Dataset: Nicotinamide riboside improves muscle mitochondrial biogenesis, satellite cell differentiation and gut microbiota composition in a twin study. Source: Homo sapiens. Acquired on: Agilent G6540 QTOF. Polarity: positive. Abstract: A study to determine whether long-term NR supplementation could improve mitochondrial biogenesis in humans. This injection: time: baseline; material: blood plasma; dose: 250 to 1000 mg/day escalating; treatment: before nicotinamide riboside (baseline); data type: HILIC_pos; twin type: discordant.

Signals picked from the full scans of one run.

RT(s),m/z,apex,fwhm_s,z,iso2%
330,391.101,1.5e3,10,-,-
330,256.174,9.4e2,3,-,-
330,375.137,8.2e2,2,-,-
330,316.319,4.8e2,21,-,-
330,272.233,4.6e2,7,-,-
330,237.232,4.4e2,14,-,-
331,266.173,1.0e3,20,-,-
331,431.163,5.2e2,7,-,-
331,265.025,4.1e2,7,-,-
331,541.447,3.8e2,12,-,-
331,243.288,5.7e2,8,-,-
331,407.076,5.6e2,6,-,-
331,569.379,5.2e2,15,-,-
331,453.398,4.1e2,4,-,-
331,312.235,3.9e2,16,-,-
332,413.083,1.7e3,10,-,-
332,208.133,7.5e2,6,-,-
332,190.107,5.7e2,5,-,-
332,209.137,5.6e2,19,-,-
332,429.237,3.7e2,4,-,-
332,161.092,1.9e3,3,-,-
332,199.129,8.8e2,19,-,-
332,407.331,4.1e2,9,-,-
332,172.106,4.0e2,6,-,-
333,251.184,7.4e2,18,-,-
333,109.076,6.3e2,12,-,-
333,59.060,6.0e2,8,-,-
333,336.315,6.0e2,9,-,-
334,173.129,6.1e2,5,-,-
334,189.085,4.9e2,8,-,-
334,127.086,5.9e2,4,-,-
334,439.377,5.7e2,11,-,-
334,196.126,5.5e2,13,-,-
335,316.981,1.9e3,4,-,-
335,295.001,1.8e3,3,-,-
335,463.978,9.4e2,3,-,-
335,432.119,6.6e2,5,-,-
335,757.970,5.0e2,2,-,-
335,90.935,4.1e2,37,-,-
335,615.482,4.1e2,16,-,-
335,333.298,4.0e2,8,-,-
335,143.046,3.9e2,4,-,-
335,148.004,1.8e3,4,-,-
335,567.011,1.1e3,3,-,-
335,400.029,9.4e2,2,-,-
335,692.023,8.1e2,2,-,-
335,160.097,5.0e2,2,-,-
335,670.268,4.6e2,6,-,-
335,128.081,3.8e2,11,-,-
336,441.996,2.1e3,3,-,-
336,278.125,1.7e3,3,-,-
336,588.993,8.3e2,3,-,-
336,187.056,5.3e2,10,-,-
336,409.370,4.9e2,20,-,-
336,157.133,4.2e2,9,-,-
337,142.095,4.8e2,7,-,-
337,197.129,4.7e2,18,-,-
337,231.084,4.5e2,12,-,-
337,223.153,1.1e3,8,-,-
337,707.490,5.2e2,13,-,-
338,663.451,5.2e2,20,-,-
338,139.050,4.6e2,17,-,-
338,383.394,4.6e2,6,-,-
338,209.135,4.1e2,8,-,-
338,364.334,6.0e2,2,-,-
339,111.091,4.8e2,2,-,-
340,90.976,2.0e3,4,-,-
340,173.079,1.3e3,2,-,-
340,360.324,7.6e2,4,-,-
340,406.328,6.9e2,5,-,-
340,145.985,5.2e2,24,-,-
340,414.269,5.1e2,4,-,-
340,242.221,4.2e2,10,-,-
340,141.102,4.1e2,4,-,-
340,203.054,1.4e3,2,-,-
340,158.964,1.4e3,4,-,-
340,144.063,1.2e3,2,-,-
340,105.042,1.1e3,4,-,-
340,140.069,9.9e2,4,-,-
340,216.924,9.1e2,3,-,-
340,250.178,8.7e2,5,-,-
340,217.105,7.7e2,4,-,-
340,317.057,6.1e2,7,-,-
340,559.510,5.1e2,6,-,-
340,199.629,4.7e2,6,-,-
340,89.059,4.1e2,22,-,-
340,262.252,3.9e2,6,-,-
341,217.155,2.1e3,4,-,-
341,309.226,5.1e2,18,-,-
342,90.055,1.6e3,2,-,-
342,277.091,1.1e3,2,-,-
342,161.128,7.7e2,2,-,-
342,196.127,7.0e2,12,-,-
342,80.948,4.4e2,8,-,-
342,136.111,4.0e2,8,-,-
342,784.529,8.1e2,5,-,-
342,295.212,7.3e2,12,-,-
342,209.138,7.2e2,16,-,-
342,105.073,6.4e2,6,-,-
342,146.079,5.6e2,8,-,-
343,526.430,1.9e3,137,-,-
343,226.160,6.5e2,12,-,-
343,243.288,6.2e2,26,-,-
343,311.314,5.0e2,8,-,-
343,281.193,4.8e2,6,-,-
343,165.112,4.0e2,4,-,-
343,56.049,1.2e3,6,-,-
343,513.418,5.3e2,7,-,-
343,219.136,4.4e2,9,-,-
343,137.071,4.2e2,10,-,-
344,424.363,1.3e3,29,1,-
344,143.118,7.3e2,10,-,-
344,600.468,6.5e2,18,1,-
344,57.033,5.8e2,4,-,-
344,428.385,4.5e2,4,-,-
345,134.965,6.0e2,6,-,-
345,152.101,4.8e2,10,-,-
345,210.130,4.2e2,4,-,-
345,203.102,8.2e2,10,-,-
345,103.050,5.7e2,20,-,-
345,363.310,4.0e2,5,-,-
346,288.290,1.6e3,10,-,-
346,439.383,7.9e2,33,-,-
346,157.133,4.1e2,4,-,-
346,148.097,9.7e2,4,-,-
346,223.155,8.2e2,18,-,-
346,155.118,5.2e2,11,-,-
346,658.514,4.8e2,9,-,-
346,179.127,4.8e2,10,-,-
346,87.055,4.7e2,4,-,-
347,168.123,1.2e3,31,-,-
347,540.450,9.4e2,6,-,-
347,114.065,7.1e2,5,-,-
347,158.154,6.1e2,8,-,-
347,392.285,5.7e2,13,-,-
348,159.112,1.1e3,4,-,-
348,262.038,6.6e2,2,-,-
348,392.290,5.2e2,9,-,-
348,199.127,6.6e2,5,-,-
348,203.064,5.8e2,6,-,-
348,317.053,4.3e2,4,-,-
348,115.086,4.0e2,4,-,-
349,134.081,1.7e3,5,-,-
349,259.092,9.5e2,6,-,-
349,129.102,8.2e2,20,-,-
349,708.504,5.8e2,5,-,-
349,225.129,5.4e2,3,-,-
349,628.498,5.3e2,12,-,-
349,139.051,4.4e2,5,-,-
349,213.196,3.9e2,10,-,-
349,257.221,3.8e2,6,-,-
350,350.326,1.3e3,57,-,-
350,382.379,1.1e3,15,-,-
350,189.088,5.0e2,4,-,-
350,231.088,4.1e2,10,-,-
350,162.076,3.9e2,6,-,-
350,145.076,3.9e2,3,-,-
351,132.101,1.6e3,7,-,-
351,173.078,6.4e2,5,-,-
351,114.055,5.9e2,21,-,-
351,378.325,5.6e2,13,-,-
351,272.233,5.3e2,20,-,-
351,203.104,4.2e2,5,-,-
351,86.060,1.7e3,2,-,-
351,180.087,1.1e3,10,-,-
351,138.058,7.6e2,3,-,-
351,167.015,6.3e2,3,-,-
351,752.504,6.2e2,3,-,-
351,143.154,5.0e2,13,-,-
351,165.111,4.2e2,15,-,-
352,211.106,1.0e3,5,-,-
352,198.160,1.0e3,6,-,-
352,110.027,6.4e2,3,-,-
352,193.145,5.5e2,10,-,-
353,139.122,9.4e2,9,-,-
353,336.316,5.8e2,12,-,-
353,184.144,3.8e2,7,-,-
353,136.112,6.8e2,15,-,-
353,155.082,6.0e2,18,-,-
353,453.400,4.0e2,31,-,-
354,198.089,1.4e3,2,-,-
354,213.124,1.1e3,3,-,-
354,222.112,9.2e2,21,-,-
354,142.097,5.2e2,7,-,-
354,157.170,1.3e3,32,-,-
354,151.048,1.2e3,3,-,-
354,173.030,1.2e3,2,-,-
354,215.102,1.0e3,4,-,-
354,246.144,7.2e2,2,-,-
354,791.512,6.7e2,3,-,-
354,281.196,6.2e2,13,-,-
354,76.039,4.9e2,3,-,-
354,527.438,4.1e2,5,-,-
355,266.222,6.3e2,33,-,-
355,101.035,4.3e2,2,-,-
356,199.129,9.5e2,5,-,-
356,116.071,7.9e2,5,-,-
356,146.081,6.9e2,14,-,-
356,58.065,5.6e2,6,-,-
356,225.132,5.6e2,13,-,-
356,425.367,5.3e2,23,-,-
356,409.373,4.6e2,12,-,-
356,152.118,3.9e2,11,-,-
357,129.102,9.4e2,7,-,-
357,148.097,7.5e2,6,-,-
357,80.948,4.5e2,11,-,-
357,127.086,4.2e2,10,-,-
357,130.159,2.0e3,56,-,-
357,196.124,8.0e2,9,-,-
357,210.160,5.6e2,10,-,-
357,316.321,4.9e2,20,-,-
359,244.191,8.2e2,7,-,-
359,537.538,6.8e2,10,-,-
359,615.489,5.0e2,35,-,-
359,162.074,4.1e2,6,-,-
359,372.272,4.0e2,10,-,-
359,234.222,3.8e2,10,-,-
359,164.029,2.1e3,3,-,-
359,171.077,1.4e3,8,-,-
359,56.049,1.4e3,3,-,-
359,173.091,7.4e2,4,-,-
359,392.287,7.2e2,17,-,-
359,416.145,4.9e2,6,-,-
359,572.228,3.8e2,5,-,-
359,213.196,3.8e2,6,-,-
360,256.174,7.0e2,10,-,-
360,295.214,5.0e2,6,-,-
360,435.328,4.8e2,6,-,-
360,114.064,4.7e2,11,-,-
360,189.123,1.2e3,2,-,-
360,176.104,8.7e2,12,-,-
360,664.455,5.8e2,20,1,-
360,538.538,3.9e2,29,-,-
361,708.508,5.3e2,2,-,-
362,310.310,1.7e3,80,-,-
362,223.154,6.4e2,10,-,-
362,565.568,6.2e2,24,-,-
362,89.059,4.6e2,9,-,-
362,312.329,4.1e2,6,-,-
362,364.342,8.6e2,9,-,-
363,184.072,1.0e3,8,-,-
363,222.112,8.3e2,14,-,-
363,923.018,5.5e2,27,-,-
363,142.948,5.4e2,15,-,-
363,161.093,4.6e2,5,-,-
364,394.165,7.2e2,31,-,-
364,358.095,5.3e2,2,-,-
364,123.055,4.6e2,23,-,-
364,283.173,4.1e2,5,-,-
364,285.299,4.0e2,18,-,-
364,262.129,5.3e2,4,-,-
364,541.450,4.9e2,7,-,-
365,239.149,8.7e2,16,-,-
365,428.337,7.4e2,9,-,-
365,276.196,6.9e2,21,-,-
365,416.149,5.5e2,4,-,-
366,364.341,8.3e2,40,-,-
366,125.986,5.4e2,4,-,-
366,169.096,4.9e2,6,-,-
366,289.292,4.5e2,9,-,-
367,227.175,6.8e2,4,-,-
367,272.232,6.0e2,9,-,-
367,216.970,4.5e2,5,-,-
367,708.501,5.4e2,7,-,-
367,111.055,5.1e2,19,-,-
368,663.453,1.2e3,23,-,-
368,367.148,8.2e2,4,-,-
368,162.075,7.1e2,2,-,-
368,149.024,5.0e2,13,-,-
368,145.076,4.8e2,12,-,-
368,468.390,1.2e3,64,-,-
368,222.114,9.1e2,13,-,-
368,416.144,4.8e2,4,-,-
368,239.080,4.7e2,4,-,-
369,158.964,7.3e2,10,-,-
369,679.511,3.9e2,16,-,-
370,212.145,7.4e2,24,-,-
370,243.288,6.1e2,7,-,-
370,658.510,5.9e2,14,-,-
370,363.308,4.7e2,7,-,-
370,196.001,4.5e2,2,-,-
370,152.038,1.4e3,3,-,-
370,383.398,9.1e2,23,-,-
370,644.495,4.8e2,17,-,-
370,115.085,4.7e2,5,-,-
371,105.954,1.7e3,11,-,-
371,308.295,7.8e2,6,-,-
371,708.506,5.4e2,8,-,-
371,142.947,4.2e2,6,-,-
371,435.321,8.7e2,18,-,-
371,322.284,6.9e2,15,-,-
372,311.313,5.5e2,11,-,-
372,90.935,4.7e2,23,-,-
372,139.050,4.0e2,7,-,-
373,225.130,7.7e2,7,-,-
373,182.961,4.9e2,9,-,-
373,300.108,2.0e3,2,-,-
373,180.086,8.1e2,13,-,-
373,436.342,8.0e2,16,-,-
373,312.325,5.5e2,49,-,-
373,182.985,5.1e2,16,-,-
374,137.069,8.6e2,5,-,-
374,199.129,6.7e2,12,-,-
375,122.054,9.9e2,10,-,-
375,162.076,8.1e2,4,-,-
375,284.295,1.4e3,51,-,-
375,244.192,7.2e2,6,-,-
375,923.012,6.1e2,25,-,-
375,124.039,4.0e2,7,-,-
376,223.988,8.9e2,9,-,-
376,428.385,6.0e2,22,-,-
376,155.081,5.3e2,10,-,-
376,628.499,5.3e2,9,-,-
376,223.154,4.7e2,9,-,-
376,158.154,6.6e2,7,-,-
376,56.049,5.4e2,6,-,-
377,229.197,5.4e2,12,-,-
378,353.073,5.7e2,4,-,-
378,333.300,5.1e2,5,-,-
378,184.144,1.9e3,10,-,-
378,347.065,1.8e3,4,-,-
378,152.032,1.3e3,3,-,-
378,809.524,9.8e2,4,1,-
378,150.112,9.4e2,21,-,-
378,237.233,7.2e2,4,-,-
378,682.162,6.5e2,2,-,-
378,156.113,5.1e2,10,-,-
378,196.147,5.1e2,12,-,-
378,609.195,4.0e2,3,-,-
378,513.420,3.8e2,29,-,-
378,208.132,3.7e2,7,-,-
379,492.126,1.4e3,3,1,-
379,369.047,1.3e3,4,-,-
379,488.131,1.3e3,2,-,-
379,151.048,1.3e3,2,-,-
379,346.058,1.2e3,2,-,-
379,129.065,1.1e3,5,-,-
379,359.092,1.0e3,6,-,-
379,510.113,9.7e2,3,-,-
379,514.109,9.2e2,2,-,-
379,416.146,7.6e2,4,-,-
379,540.234,7.1e2,3,-,-
379,578.101,6.3e2,2,-,-
379,537.096,5.5e2,4,-,-
379,102.054,4.5e2,4,-,-
379,210.161,4.5e2,7,-,-
379,432.123,4.2e2,4,-,-
379,646.088,4.7e2,2,-,-
379,167.128,3.9e2,4,-,-
379,643.275,3.8e2,2,-,-
380,331.092,1.4e3,4,-,-
380,309.987,6.4e2,7,-,-
381,923.006,5.0e2,7,-,-
381,702.531,4.5e2,14,-,-
381,571.461,6.2e2,23,-,-
381,170.126,4.8e2,8,-,-
381,111.055,4.4e2,6,-,-
382,104.071,1.9e3,6,-,-
382,227.173,7.4e2,15,-,-
382,171.151,4.3e2,5,-,-
382,196.127,4.1e2,7,-,-
382,130.159,2.1e3,114,-,-
382,340.349,5.4e2,3,-,-
382,243.288,5.0e2,23,-,-
382,182.963,4.8e2,8,-,-
383,272.231,6.8e2,4,-,-
383,707.491,6.1e2,10,-,-
383,203.064,4.4e2,4,-,-
384,390.979,9.3e2,2,-,-
384,208.134,6.3e2,12,-,-
384,378.325,5.2e2,8,-,-
384,198.159,4.9e2,6,-,-
384,183.112,4.4e2,6,-,-
384,493.086,6.2e2,6,-,-
384,336.086,5.1e2,2,-,-
384,242.220,4.0e2,9,-,-
385,226.179,5.1e2,12,-,-
385,679.512,4.2e2,36,-,-
385,199.126,4.1e2,5,-,-
385,184.072,4.0e2,2,-,-
385,425.366,3.9e2,15,-,-
386,824.072,1.8e3,3,-,-
386,478.062,1.7e3,2,-,-
386,344.015,1.3e3,6,-,-
386,114.055,7.4e2,13,-,-
386,823.065,5.5e2,2,-,-
386,114.065,5.0e2,6,-,-
386,155.082,4.8e2,9,-,-
386,162.075,4.6e2,9,-,-
386,1428.002,4.4e2,10,-,-
386,1458.936,4.1e2,6,-,-
386,331.052,3.7e2,7,-,-
386,1036.027,1.9e3,6,-,-
386,1437.961,1.8e3,6,1,41
386,132.066,1.3e3,5,-,-
386,1405.013,1.1e3,6,1,-
386,1057.009,5.3e2,4,-,-
386,1381.037,3.7e2,6,-,-
387,1383.034,1.7e3,4,1,87
387,713.005,1.0e3,10,-,-
